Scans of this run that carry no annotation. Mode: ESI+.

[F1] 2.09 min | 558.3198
  417.3015 10000
  497.1856 988
  497.2026 583
  498.2264 1587
  558.3187 5303

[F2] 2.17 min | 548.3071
  119.0856 3540
  133.0647 778
  263.1273 1061
  307.1162 411
  397.2008 997
  411.1799 620
  531.2734 10000
  548.2998 2869

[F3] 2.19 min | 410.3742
  59.0625 4614
  115.0747 228
  149.0228 3523
  261.1492 205
  279.1666 257
  391.9700 187
  393.2303 764
  393.3272 446
  410.3738 10000

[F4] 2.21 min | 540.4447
  89.0625 895
  133.0869 3229
  161.9620 1005
  177.1138 841
  232.9784 723
  327.2009 10000
  327.2222 1715
  372.9652 1220
  441.1988 996
  482.3539 1041
  502.2549 6854
  523.4114 4338

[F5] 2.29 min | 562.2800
  441.2057 8740
  459.2226 1152
  502.2599 10000
  562.2833 2590

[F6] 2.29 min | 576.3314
  119.0847 3088
  133.0682 389
  235.1474 309
  263.1266 1276
  307.1175 333
  397.2048 895
  411.1763 340
  411.1974 454
  531.2753 6382
  576.3323 10000

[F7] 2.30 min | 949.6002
  443.2520 1898
  486.2940 10000
  949.6039 4548

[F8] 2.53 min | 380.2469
  170.9942 430
  193.1596 610
  222.1491 777
  264.2694 714
  321.2085 10000
  334.2622 803
  339.1850 2532
  339.2211 1530
  345.2857 1223
  363.3021 732
  380.2481 3071

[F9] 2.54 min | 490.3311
  296.0096 265
  318.3152 2683
  336.3254 2073
  371.2240 1159
  372.2350 198
  416.2934 419
  429.2091 798
  472.3138 1642
  472.3283 781
  490.3295 10000

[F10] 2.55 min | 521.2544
  116.9626 735
  195.0354 2722
  217.0172 3452
  238.9987 10000
  321.2050 731
  321.2194 487
  327.2316 2600
  420.1523 743
  460.1974 583
  461.2201 584
  461.2546 1558
  521.2552 6948

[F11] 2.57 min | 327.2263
  62.0646 114
  62.0731 86
  98.9816 216
  146.9208 85
  153.0695 327
  174.9944 185
  215.0233 372
  228.0928 274
  250.9992 115
  251.0489 230
  292.1953 186
  309.2990 255
  310.2787 511
  327.2276 10000

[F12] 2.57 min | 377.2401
  98.9753 717
  195.0334 408
  256.9632 10000
  274.9798 687
  316.9852 607
  336.1842 2947

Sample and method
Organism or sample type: Mus musculus
Material: sciatic nerve
Strain: BL6 (C57BL/6J)
Method: QTOF positive mode
Time: 36 weeks of age
Genotype: wild type
Treatment: control diet
Title: Metabolomics Workbench ST000780 - GNPS - High fat diet and sciatic nerves functions
